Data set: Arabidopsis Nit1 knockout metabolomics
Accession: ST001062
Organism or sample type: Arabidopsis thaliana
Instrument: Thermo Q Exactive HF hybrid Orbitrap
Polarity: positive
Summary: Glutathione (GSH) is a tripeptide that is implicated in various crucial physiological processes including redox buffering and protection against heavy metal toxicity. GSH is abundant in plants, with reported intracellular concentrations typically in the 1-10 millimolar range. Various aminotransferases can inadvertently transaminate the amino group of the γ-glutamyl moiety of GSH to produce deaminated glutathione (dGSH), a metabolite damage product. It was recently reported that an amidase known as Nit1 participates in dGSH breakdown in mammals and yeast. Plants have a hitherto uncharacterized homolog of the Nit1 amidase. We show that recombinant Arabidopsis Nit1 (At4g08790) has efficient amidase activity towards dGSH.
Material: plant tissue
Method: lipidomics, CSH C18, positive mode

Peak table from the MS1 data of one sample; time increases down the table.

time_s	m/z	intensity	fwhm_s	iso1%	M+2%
742	1083.0584	1.6e6	2	95	34
742	1115.0849	1.6e6	2	-	-
742	381.2838	5.5e5	39	-	-
742	1129.1018	5.4e5	2	76	58
743	749.6972	7.7e5	3	50	-
744	1033.0432	3.2e6	2	68	28
744	163.1331	1.9e6	130	-	-
744	619.6186	7.4e5	3	49	-
744	1137.1052	9.2e5	2	92	39
744	1073.0773	7.4e5	2	75	-
745	1177.1374	1.3e6	2	81	-
745	1193.1588	8.5e5	3	27	-
745	131.1626	4.1e6	7	-	-
745	214.1057	9.4e5	19	-	-
745	160.0231	6.9e5	30	-	-
746	1191.1523	2.3e6	3	84	-
746	1101.1052	2.0e6	2	78	-
746	1061.0743	1.7e6	2	78	26
746	352.2489	1.1e6	35	-	-
746	338.3421	8.9e5	27	28	-
746	121.0287	6.7e5	35	-	-
747	279.1456	7.2e5	30	-	-
748	141.0006	4.9e6	41	-	-
748	144.1750	1.2e6	45	-	-
748	1179.1514	1.2e6	3	98	41
748	380.2801	2.0e6	36	-	-
748	1089.1057	9.0e5	2	84	44
748	279.1740	8.5e5	14	-	-
749	279.1777	1.0e6	29	-	-
749	209.0812	3.9e6	12	-	-
749	191.0706	2.8e6	11	-	-
749	159.0113	1.8e6	38	-	-
749	167.0342	1.3e6	13	-	-
749	532.4403	6.4e5	35	-	-
751	130.1616	7.6e5	6	-	-
752	214.1015	1.6e6	11	-	-
753	131.1626	4.4e6	10	-	-
753	232.1199	1.7e6	60	-	-
753	214.0804	1.8e6	14	-	-
754	367.2679	2.6e6	39	-	-
754	369.3522	5.3e5	2	-	-
756	130.1628	6.3e5	2	-	-
756	265.1441	6.1e5	15	-	-
757	149.0167	6.7e5	12	-	-
758	131.1629	3.9e6	2	-	-
758	338.2333	6.6e5	24	-	-
759	236.0722	3.4e6	20	11	-
761	323.1971	1.2e6	21	20	-
761	132.1385	1.1e6	47	-	-
761	283.2750	6.0e5	33	-	-
761	131.1626	4.7e6	3	-	-
761	413.2670	4.5e6	6	25	-
761	218.9202	9.2e5	3	-	-
761	129.1025	8.6e5	17	-	-
762	216.9231	2.8e6	3	-	-
762	247.1671	2.7e6	3	16	-
762	156.1134	2.1e6	17	8	-
762	420.8856	1.2e6	2	-	-
762	352.8982	1.1e6	3	-	-
762	158.9644	1.1e6	3	-	-
762	488.8733	1.0e6	2	-	-
762	429.2409	7.0e5	2	-	-
762	556.8610	6.6e5	3	-	-
762	178.0953	5.3e5	3	-	-
762	362.9271	2.8e6	2	-	-
762	430.9145	2.7e6	2	-	-
762	317.1156	2.4e6	2	18	5
762	498.9020	1.4e6	1	-	-
762	294.9396	1.3e6	2	-	-
762	252.0460	8.2e5	10	-	-
763	300.1452	2.9e6	4	-	-
763	242.1211	2.4e6	3	10	-
763	187.0579	1.8e6	3	17	4
763	258.0982	1.7e6	4	9	9
763	200.0741	1.2e6	4	-	-
763	420.9690	6.1e5	3	-	-
763	198.9570	1.2e6	3	-	-
763	284.9940	1.2e6	2	-	-
763	146.1655	7.6e5	2	-	-
764	128.9538	2.3e6	2	-	-
764	264.9288	8.6e5	3	-	-
764	258.1503	6.0e5	7	-	-
765	226.9519	4.4e6	5	-	-
765	352.8981	5.6e5	6	-	-
765	362.9270	1.2e6	4	8	-
765	430.9146	9.1e5	5	7	-
765	294.9396	6.8e5	5	-	-
765	230.1407	6.0e5	8	-	-
765	218.9202	5.8e5	6	-	-
766	131.1627	1.3e6	6	-	-
777	149.0236	1.6e6	3	-	-
